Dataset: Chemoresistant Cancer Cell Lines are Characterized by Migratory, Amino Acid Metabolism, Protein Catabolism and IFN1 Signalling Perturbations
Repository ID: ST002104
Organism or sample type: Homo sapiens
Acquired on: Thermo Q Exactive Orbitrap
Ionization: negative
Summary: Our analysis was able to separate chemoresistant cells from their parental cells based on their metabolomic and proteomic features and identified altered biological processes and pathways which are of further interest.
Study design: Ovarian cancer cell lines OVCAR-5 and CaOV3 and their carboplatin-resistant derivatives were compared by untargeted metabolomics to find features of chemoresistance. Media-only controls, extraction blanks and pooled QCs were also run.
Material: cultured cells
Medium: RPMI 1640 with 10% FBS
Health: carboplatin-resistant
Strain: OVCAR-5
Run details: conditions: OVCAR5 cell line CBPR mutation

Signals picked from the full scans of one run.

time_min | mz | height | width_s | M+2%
7.06 | 527.188 | 2.7e5 | 4 | -
7.08 | 454.110 | 2.3e6 | 19 | -
7.08 | 488.598 | 4.9e5 | 15 | -
7.08 | 452.665 | 2.9e5 | 67 | -
7.08 | 745.421 | 2.7e5 | 36 | -
7.09 | 143.035 | 4.0e5 | 24 | -
7.12 | 860.516 | 7.2e5 | 9 | -
7.12 | 306.155 | 6.7e5 | 16 | -
7.12 | 292.812 | 6.0e5 | 16 | -
7.12 | 381.742 | 3.2e5 | 8 | -
7.12 | 377.749 | 2.5e5 | 10 | -
7.14 | 219.848 | 2.1e6 | 27 | -
7.14 | 217.850 | 1.9e6 | 26 | -
7.14 | 185.886 | 4.4e5 | 13 | -
7.14 | 183.889 | 3.7e5 | 13 | -
7.15 | 200.165 | 3.8e5 | 16 | -
7.18 | 244.155 | 4.7e5 | 16 | -
7.18 | 191.835 | 2.5e5 | 33 | -
7.21 | 96.935 | 2.7e6 | 10 | -
7.21 | 257.513 | 5.4e5 | 19 | -
7.21 | 597.386 | 2.7e5 | 73 | -
7.24 | 518.026 | 5.4e5 | 18 | 36
7.24 | 267.478 | 4.2e5 | 19 | -
7.24 | 266.478 | 4.1e5 | 15 | -
7.24 | 289.472 | 3.3e5 | 14 | -
7.24 | 189.068 | 3.0e5 | 14 | -
7.24 | 470.027 | 2.9e5 | 21 | -
7.26 | 657.316 | 2.3e6 | 18 | 12
7.26 | 577.953 | 1.2e6 | 19 | -
7.26 | 516.029 | 1.1e6 | 19 | -
7.26 | 517.025 | 4.5e5 | 21 | -
7.26 | 292.800 | 2.4e5 | 15 | -
7.26 | 534.953 | 2.4e5 | 20 | -
7.27 | 579.951 | 1.3e6 | 19 | -
7.27 | 883.485 | 4.8e5 | 18 | -
7.29 | 578.946 | 8.6e5 | 21 | -
7.29 | 576.946 | 7.7e5 | 18 | -
7.29 | 515.024 | 5.6e5 | 17 | -
7.29 | 87.045 | 4.5e5 | 24 | -
7.30 | 96.969 | 4.4e5 | 74 | -
7.30 | 288.473 | 3.0e5 | 15 | -
7.32 | 176.867 | 5.1e5 | 49 | -
7.32 | 581.949 | 3.8e5 | 19 | -
7.33 | 205.800 | 2.9e5 | 17 | -
7.33 | 294.730 | 2.6e5 | 6 | -
7.35 | 254.697 | 2.9e5 | 20 | -
7.41 | 98.934 | 1.5e6 | 21 | -
7.41 | 205.805 | 2.6e5 | 5 | -
7.43 | 161.884 | 5.6e5 | 36 | -
7.43 | 147.066 | 3.8e5 | 17 | -
7.44 | 205.848 | 3.6e5 | 10 | -
7.44 | 294.730 | 3.1e5 | 12 | -
7.46 | 232.764 | 8.6e5 | 73 | -
7.46 | 194.834 | 2.7e5 | 29 | -
7.47 | 205.858 | 2.5e5 | 18 | -
7.47 | 203.860 | 2.4e5 | 14 | -
7.49 | 178.866 | 5.1e5 | 57 | -
7.49 | 390.726 | 2.5e5 | 53 | -
7.52 | 234.761 | 5.7e5 | 72 | -
7.52 | 138.056 | 4.7e5 | 17 | -
7.52 | 141.920 | 4.6e5 | 21 | -
7.52 | 236.758 | 2.7e5 | 43 | -
7.53 | 214.798 | 1.0e6 | 37 | -
7.53 | 216.795 | 5.0e5 | 37 | -
7.53 | 203.819 | 3.8e5 | 12 | -
7.53 | 301.732 | 3.2e5 | 74 | -
7.53 | 421.774 | 2.6e5 | 15 | -
7.55 | 159.887 | 6.4e5 | 34 | -
7.55 | 267.090 | 3.8e5 | 12 | -
7.55 | 196.832 | 3.2e5 | 33 | -
7.55 | 248.819 | 2.9e5 | 31 | -
7.55 | 250.817 | 2.6e5 | 41 | -
7.55 | 296.728 | 2.5e5 | 56 | -
7.56 | 382.701 | 4.2e5 | 50 | -
7.59 | 212.800 | 5.6e5 | 42 | -
7.61 | 386.698 | 5.8e5 | 123 | -
7.62 | 515.327 | 1.5e6 | 85 | -
7.62 | 230.853 | 5.4e5 | 33 | -
7.62 | 232.851 | 3.8e5 | 41 | -
7.62 | 296.797 | 2.6e5 | 6 | -
7.64 | 267.962 | 3.7e5 | 15 | -
7.65 | 150.056 | 3.1e5 | 17 | -
7.67 | 247.998 | 5.6e5 | 14 | -
7.67 | 281.088 | 3.5e5 | 14 | -
7.68 | 389.691 | 1.4e6 | 156 | -
7.70 | 249.997 | 3.0e5 | 6 | -
7.71 | 177.022 | 9.0e5 | 15 | -
7.73 | 265.965 | 5.1e5 | 15 | -
7.73 | 176.056 | 3.3e5 | 9 | -
7.74 | 144.030 | 4.2e5 | 24 | -
7.76 | 675.388 | 1.4e6 | 29 | -
7.77 | 516.329 | 3.3e5 | 48 | -
7.77 | 205.795 | 2.7e5 | 15 | -
7.77 | 292.733 | 2.6e5 | 31 | -
7.79 | 581.526 | 2.3e5 | 12 | -
7.80 | 204.033 | 5.2e5 | 15 | -
7.82 | 255.088 | 2.6e5 | 23 | -
7.85 | 614.391 | 1.3e6 | 28 | -
7.85 | 292.140 | 3.9e5 | 21 | -
7.85 | 660.364 | 3.3e5 | 16 | -
